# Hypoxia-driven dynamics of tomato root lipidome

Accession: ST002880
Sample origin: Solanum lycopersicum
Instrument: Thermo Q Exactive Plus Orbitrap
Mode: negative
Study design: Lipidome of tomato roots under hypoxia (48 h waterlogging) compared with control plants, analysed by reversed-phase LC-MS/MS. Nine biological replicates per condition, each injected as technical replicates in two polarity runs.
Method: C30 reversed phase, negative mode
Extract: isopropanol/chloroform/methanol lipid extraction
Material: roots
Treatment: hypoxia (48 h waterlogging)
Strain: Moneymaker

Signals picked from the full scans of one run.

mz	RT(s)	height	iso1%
369.1741	458	3.9e5	18
112.9803	458	1.4e5	-
158.9677	458	1.3e5	-
340.2365	458	1.1e5	-
383.2594	458	1.1e5	28
403.3068	458	9.2e4	27
269.2488	458	7.1e4	-
528.1490	458	6.3e4	-
158.9834	458	5.3e4	-
315.2543	458	5.1e4	-
211.0794	460	2.8e5	-
115.9153	460	1.3e5	-
112.9809	461	1.4e5	-
116.9689	461	5.6e4	-
482.3640	463	6.0e4	-
158.8922	463	5.4e4	-
112.9976	463	5.2e4	-
341.2700	464	8.1e4	-
193.9307	464	7.8e4	-
116.8868	464	6.1e4	-
127.0389	469	9.0e4	-
561.3798	471	4.2e5	32
641.4278	471	1.9e5	49
513.3797	471	1.2e5	-
160.9901	471	8.9e4	-
607.3858	471	6.2e4	58
440.1876	472	1.0e5	-
642.3474	472	9.2e4	42
144.9280	472	7.9e4	-
596.3573	474	6.5e4	-
395.1897	474	5.4e4	-
204.8821	477	6.1e4	-
163.8964	480	6.6e4	-
213.9182	483	9.4e4	-
112.9464	483	9.1e4	-
158.9111	483	6.1e4	-
100.9246	485	5.1e5	-
101.9324	487	6.1e5	-
605.4064	487	2.6e5	-
134.9207	487	2.0e5	-
118.9352	487	1.7e5	-
144.9283	487	9.7e4	-
158.8922	487	6.4e4	-
499.3644	487	6.1e4	-
159.9819	487	6.0e4	-
160.8917	488	1.2e5	-
116.9316	488	7.0e4	-
610.4092	490	1.5e5	43
115.9593	490	1.3e5	-
116.9238	490	8.9e4	-
144.9164	490	8.6e4	-
116.9677	490	6.9e4	-
527.3955	490	6.2e4	-
163.9210	490	6.0e4	-
115.9153	491	1.4e5	-
627.4481	491	1.0e5	50
842.5556	491	6.6e4	38
115.9406	493	7.7e4	-
173.9254	494	3.1e5	-
115.8785	494	1.1e5	-
606.4095	494	9.1e4	-
655.4433	496	6.0e5	36
112.9802	496	1.4e5	-
832.5345	498	5.6e4	-
112.9978	499	6.8e4	-
241.9135	501	5.4e4	-
115.9596	502	1.2e5	-
580.3625	502	1.2e5	43
206.8828	502	7.5e4	-
522.3567	505	5.6e5	27
112.9805	507	1.3e5	-
119.9231	507	1.3e5	-
116.9314	507	6.8e4	-
117.9178	509	4.8e5	-
825.4567	509	1.5e5	41
734.4773	509	1.3e5	44
923.5065	510	1.5e5	48
144.8670	510	5.9e4	-
513.3798	512	1.5e5	-
744.4832	512	8.2e4	46
244.8487	512	6.9e4	-
193.0344	512	5.4e4	-
130.9278	513	2.9e5	-
115.8794	513	1.1e5	-
840.5400	515	8.3e4	54
641.4637	517	1.7e5	38
327.2907	517	1.6e5	16
731.1775	517	1.0e5	-
116.8867	517	6.2e4	-
797.1651	517	5.3e4	-
729.1785	518	1.4e5	-
115.9156	518	1.2e5	-
730.1791	518	1.1e5	-
165.0400	518	5.3e4	-
704.4303	520	3.8e5	47
160.8917	520	1.1e5	-
567.3671	521	6.5e4	-
159.8929	523	1.1e5	-
144.9792	523	6.6e4	-
193.9308	525	6.6e4	-
157.9000	526	8.3e4	-
158.8921	526	5.8e4	-
399.3481	528	1.8e5	24
695.4745	528	6.7e4	40
144.8669	528	6.0e4	-
752.4876	529	7.3e4	36
116.9316	529	6.9e4	-
111.0075	531	6.5e4	-
222.0305	531	5.9e4	-
158.9899	531	5.7e4	-
429.1898	533	3.0e5	-
160.9174	533	1.8e5	-
542.1648	533	1.7e5	42
336.8559	533	1.2e5	-
158.9104	533	8.8e4	-
280.8985	533	8.5e4	-
158.8917	533	5.2e4	-
794.4985	534	2.0e5	43
112.9884	534	1.8e5	-
334.8549	534	9.7e4	-
274.8960	534	7.9e4	-
335.8562	534	7.6e4	-
159.0410	534	7.5e4	-
381.1954	534	6.5e4	-
112.9975	534	5.9e4	-
294.9506	534	5.5e4	-
226.9782	536	4.3e5	-
248.9604	536	1.9e5	-
115.9157	536	1.2e5	-
338.8579	536	6.2e4	-
204.9399	536	5.8e4	-
426.1932	536	5.7e4	-
212.8490	536	5.5e4	-
102.9321	536	5.4e4	-
113.9876	537	5.9e5	-
117.9178	537	5.7e5	-
527.3955	537	4.0e5	38
224.8799	537	2.0e5	-
643.1790	537	1.7e5	56
112.9801	537	1.6e5	-
158.9676	537	1.5e5	-
112.9445	537	1.4e5	-
158.9814	537	1.3e5	-
115.9155	537	1.2e5	-
159.0387	537	1.2e5	-
330.8572	537	8.3e4	-
399.1845	537	7.7e4	-
430.1919	537	7.3e4	-
260.9164	537	5.5e4	-
220.8771	539	3.8e5	-
593.4063	539	2.3e5	41
221.8785	539	2.0e5	-
190.8877	539	1.7e5	-
283.2644	539	1.5e5	28
188.8871	539	1.2e5	-
187.8881	539	1.2e5	-
329.2699	539	1.1e5	29
189.8884	539	8.6e4	-
251.8854	539	6.0e4	-
953.5483	539	5.9e4	44
216.8792	540	3.0e5	-
218.8775	540	2.0e5	-
158.9681	540	1.2e5	-
158.9088	540	1.1e5	-
192.8897	540	7.9e4	-
158.9899	540	5.7e4	-
536.3723	542	1.1e5	-
619.4219	544	4.0e5	-
112.9976	545	5.6e4	-
683.4743	548	1.5e5	45
624.4250	550	5.7e5	35
113.0230	551	2.0e5	-
620.4253	551	1.6e5	-
211.0794	551	6.5e4	-
399.3482	553	1.2e5	29
706.4457	554	5.2e4	60
837.4831	556	2.4e5	53
333.8560	556	8.6e4	-
303.8986	557	3.3e5	26
130.9278	557	2.1e5	-
117.9178	559	3.8e5	-
260.8993	559	6.5e4	-
158.8922	559	6.2e4	-
163.8964	559	5.6e4	-
594.3781	560	9.4e4	36
407.1690	560	7.9e4	-
332.8268	562	7.8e4	-
597.1891	564	9.5e4	35
112.9462	565	1.1e5	-
820.5146	567	7.6e4	51
842.5557	568	7.2e4	48
115.8798	568	6.4e4	-
663.4035	568	5.1e4	-
669.4589	570	1.8e5	51
608.3939	570	8.7e4	42
588.4307	570	7.7e4	34
816.5401	570	6.5e4	52
199.8505	572	3.2e5	-
257.9086	572	1.2e5	-
633.4374	572	8.3e4	28
801.4563	572	5.9e4	-
697.4901	573	1.5e5	46
160.9345	573	1.1e5	-
200.8512	573	8.8e4	-
206.8828	573	8.0e4	-
417.8760	575	8.0e4	38
112.9805	577	1.6e5	-
341.3062	577	1.2e5	-
144.9163	577	6.4e4	-
841.4872	577	5.1e4	-
194.0816	578	1.3e5	-
112.9897	578	6.8e4	-
144.8660	578	6.6e4	-
226.9782	580	3.1e5	-
607.4221	580	1.8e5	38
112.9450	580	1.6e5	-
144.9282	580	6.3e4	-
117.9178	581	4.8e5	-
130.9278	581	2.8e5	-
115.9153	581	1.1e5	-
158.9899	581	7.6e4	-
765.4719	583	1.2e5	-
158.9814	583	9.4e4	-
116.9238	583	6.4e4	-
138.0185	586	2.2e5	11
115.9592	586	9.1e4	-
159.0386	586	8.0e4	-
762.4718	586	5.5e4	-
121.0282	587	2.8e5	-
804.1981	587	2.8e5	-
165.0399	587	5.4e4	-
728.4872	589	5.2e4	-
683.4746	590	3.0e5	40
158.9094	590	8.6e4	-
619.4219	592	3.2e5	46
113.0238	593	1.3e5	-
158.9690	593	8.9e4	-
112.9977	593	6.3e4	-
193.9309	593	5.7e4	-
796.5140	595	5.5e5	47
115.9155	595	1.1e5	-
115.9155	595	1.1e5	-
158.9676	595	1.0e5	-
829.4874	596	1.1e5	52
803.1973	598	3.6e5	-
113.0230	598	2.1e5	-
805.1964	598	2.1e5	56
112.9806	598	1.6e5	-
115.9605	598	9.6e4	-
871.1842	598	8.5e4	68
239.0595	598	8.4e4	-
159.0405	598	8.3e4	-
161.8930	598	7.6e4	-
115.8779	598	7.2e4	-
955.5638	598	5.9e4	52
116.9688	598	5.4e4	-
204.8820	598	5.3e4	-
114.9328	600	4.7e5	-
134.8935	600	4.1e5	-
604.4620	600	1.0e5	44
144.9165	600	6.3e4	-
102.9306	601	1.4e5	-
590.4464	601	1.3e5	34
551.3915	601	7.1e4	-
144.9286	601	6.7e4	-
343.8528	601	6.6e4	-
158.8922	601	6.4e4	-
633.4375	603	1.7e5	47
730.5119	603	7.8e4	-
332.8268	603	6.2e4	-
173.9254	604	2.5e5	-
203.8832	604	5.2e4	-
597.1890	606	1.3e5	39
437.2057	606	6.1e4	-
248.9604	606	5.6e4	-
638.4407	608	2.8e5	39
113.0236	608	1.6e5	-
551.1989	608	1.1e5	22
117.9350	610	5.6e5	-
109.1778	610	7.8e4	-
669.4955	611	7.7e4	41
839.4987	613	4.4e5	49
697.4901	615	4.0e5	46
708.4617	615	2.4e5	41
146.9224	615	2.7e5	-
817.4878	615	2.6e5	55
728.5330	618	6.8e4	52
142.9279	620	4.6e5	-
691.4349	620	2.2e5	39
109.0664	620	2.0e5	-
113.0225	620	1.4e5	-
112.9803	620	1.2e5	-
109.1779	620	1.1e5	-
115.9148	620	8.3e4	-
109.0643	620	5.1e4	-
115.9152	621	9.4e4	-
158.9677	621	9.1e4	-
144.9163	621	5.4e4	-
336.8558	625	1.2e5	-
838.4340	625	1.0e5	49
330.8572	625	8.1e4	-
212.8491	625	6.6e4	-
222.8779	626	5.0e5	-
220.8771	626	3.6e5	-
219.8783	626	3.6e5	-
216.8792	626	3.1e5	-
136.8905	626	2.5e5	-
259.9008	626	2.3e5	-
218.8776	626	2.1e5	-
224.8800	626	2.1e5	-
190.8876	626	1.8e5	-
188.8870	626	1.4e5	-
159.8929	626	1.2e5	-
334.8551	626	1.1e5	-
184.8890	626	1.0e5	-
333.8563	626	9.8e4	-
780.4824	626	9.2e4	-
189.8883	626	8.2e4	-
192.8898	626	8.1e4	-
157.9000	626	7.8e4	-
135.8937	626	6.9e4	-
186.8874	626	6.7e4	-
338.8576	626	6.4e4	-
335.8563	626	6.4e4	-
260.8992	626	5.8e4	-
209.8493	626	5.5e4	-
621.4376	628	5.0e5	47
221.8784	628	2.3e5	-
806.4983	628	1.3e5	48
770.4985	631	3.2e5	43
791.4954	631	1.0e5	51
113.0231	633	1.9e5	-
616.4619	634	3.7e5	34
810.5297	634	2.2e5	61
574.4516	634	2.0e5	29
112.9802	634	1.6e5	-
112.9461	634	1.4e5	-
115.8798	634	8.2e4	-
203.8832	634	6.0e4	-
796.5137	636	9.9e4	41
595.3985	636	5.2e4	-
127.0388	637	1.0e5	-
401.3276	637	9.4e4	-
437.2058	637	8.9e4	-
883.4065	637	5.6e4	59
469.3148	637	5.2e4	-
113.0236	639	2.4e5	-
789.5162	639	2.0e5	60
643.1789	639	1.9e5	66
597.1890	639	1.8e5	30
102.9306	639	1.4e5	-
158.9814	639	9.7e4	-
843.5029	639	9.3e4	50
551.1991	639	9.0e4	-
228.9939	639	8.6e4	-
164.8945	639	7.9e4	-
583.1366	639	5.4e4	-
138.0185	641	1.8e5	-
784.5137	641	1.1e5	42
156.8939	641	1.0e5	-
115.9228	641	8.6e4	-
112.9977	641	6.1e4	-
116.9310	641	5.6e4	-
711.5056	641	5.4e4	-
187.9259	641	5.2e4	-
772.5139	642	4.3e5	56
160.9345	642	9.7e4	-
210.9160	642	7.7e4	-
144.8654	642	6.5e4	-
134.9265	642	6.1e4	-
760.5137	642	5.7e4	-
198.8638	642	5.2e4	-
200.8583	644	4.9e5	-
199.8505	644	2.9e5	25
729.4717	644	1.6e5	38
160.9174	644	1.6e5	-
213.9103	644	1.4e5	-
201.8585	644	1.2e5	-
256.9064	644	1.1e5	-
805.4870	644	1.1e5	-
115.9153	644	1.0e5	-
417.8761	644	7.6e4	-
144.9163	644	6.4e4	-
142.9279	646	5.1e5	-
113.0230	646	2.2e5	-
146.9266	646	1.5e5	-
119.9231	646	1.1e5	-
115.9594	646	1.0e5	-
144.9283	646	7.1e4	-
144.9794	646	6.0e4	-
708.4618	646	5.6e4	63
117.9178	647	4.9e5	-
100.9246	647	4.1e5	-
162.8925	647	1.6e5	-
742.5483	647	6.1e4	-
214.9089	647	5.3e4	-
115.9154	649	1.1e5	-
158.9677	649	1.0e5	-
842.5556	649	6.1e4	85
213.9183	649	5.8e4	-
